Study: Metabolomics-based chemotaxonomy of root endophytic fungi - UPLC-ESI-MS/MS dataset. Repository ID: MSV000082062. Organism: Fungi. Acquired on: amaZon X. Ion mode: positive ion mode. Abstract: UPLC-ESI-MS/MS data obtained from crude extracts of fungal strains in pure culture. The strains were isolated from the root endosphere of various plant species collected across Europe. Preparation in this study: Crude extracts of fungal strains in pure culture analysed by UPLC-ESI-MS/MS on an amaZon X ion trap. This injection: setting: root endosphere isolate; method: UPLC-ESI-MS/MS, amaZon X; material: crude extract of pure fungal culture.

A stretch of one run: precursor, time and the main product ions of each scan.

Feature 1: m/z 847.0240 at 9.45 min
msms <- data.frame(mz = c(375.042, 421.898, 479.962, 567.150, 595.143, 596.305, 611.324, 762.130, 773.521, 788.413, 811.381, 827.462, 827.679, 828.471),
  int = c(846, 413, 492, 999, 536, 863, 993, 520, 621, 573, 581, 554, 453, 658))

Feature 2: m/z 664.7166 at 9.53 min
msms <- data.frame(mz = c(277.106, 321.053, 520.245, 535.215, 543.254, 551.205, 552.291, 607.318, 608.280, 644.239, 646.341, 646.753, 647.335, 648.265),
  int = c(162, 76, 73, 214, 66, 119, 71, 156, 77, 72, 73, 71, 999, 185))

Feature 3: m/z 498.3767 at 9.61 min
msms <- data.frame(mz = c(183.969, 235.997, 478.242, 479.247, 480.235, 481.233),
  int = c(195, 63, 701, 197, 999, 271))

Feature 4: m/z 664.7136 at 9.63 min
msms <- data.frame(mz = c(277.035, 535.130, 551.131, 554.334, 581.183, 597.202, 603.356, 607.164, 607.387, 608.224, 617.216, 620.282, 647.295, 648.282),
  int = c(154, 173, 181, 147, 167, 185, 172, 344, 241, 332, 206, 145, 999, 352))

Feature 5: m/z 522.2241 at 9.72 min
msms <- data.frame(mz = c(183.958, 417.154, 433.134, 434.181, 504.254, 505.228),
  int = c(999, 74, 178, 71, 684, 185))

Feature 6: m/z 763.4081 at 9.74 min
msms <- data.frame(mz = c(287.003, 330.969, 504.085, 507.096, 577.545, 619.400, 640.202, 681.217, 726.448, 743.452, 743.887, 744.268, 744.501, 745.428),
  int = c(208, 148, 156, 147, 218, 154, 217, 196, 233, 311, 283, 999, 333, 315))

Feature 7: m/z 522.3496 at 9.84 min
msms <- data.frame(mz = c(183.983, 504.238, 505.197),
  int = c(289, 999, 277))

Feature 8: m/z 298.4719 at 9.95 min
msms <- data.frame(mz = c(158.084, 188.959, 208.991),
  int = c(559, 760, 999))

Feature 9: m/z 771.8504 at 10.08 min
msms <- data.frame(mz = c(287.039, 331.014, 375.055, 419.080, 479.143, 507.170, 508.158, 523.154, 645.316, 685.382, 686.336, 687.380, 699.371, 751.417),
  int = c(57, 75, 58, 136, 69, 287, 60, 78, 160, 999, 407, 101, 82, 74))

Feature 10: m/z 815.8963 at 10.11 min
msms <- data.frame(mz = c(375.039, 419.123, 463.146, 523.158, 551.236, 552.236, 567.208, 595.259, 689.363, 690.387, 729.411, 730.373, 731.398, 795.508),
  int = c(111, 88, 167, 73, 310, 80, 155, 84, 202, 73, 999, 439, 130, 130))

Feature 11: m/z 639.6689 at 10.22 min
msms <- data.frame(mz = c(198.948, 227.010, 243.021, 271.055, 287.019, 331.059, 375.027, 375.987, 391.096, 513.133, 514.109, 553.169, 554.200, 567.237),
  int = c(75, 80, 76, 153, 177, 100, 336, 77, 155, 470, 108, 999, 344, 102))

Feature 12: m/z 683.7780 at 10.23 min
msms <- data.frame(mz = c(287.048, 303.002, 330.998, 346.962, 390.911, 419.045, 435.063, 463.084, 557.200, 558.123, 597.268, 598.238, 666.506, 666.720),
  int = c(126, 95, 122, 93, 144, 482, 154, 119, 413, 127, 999, 290, 124, 112))
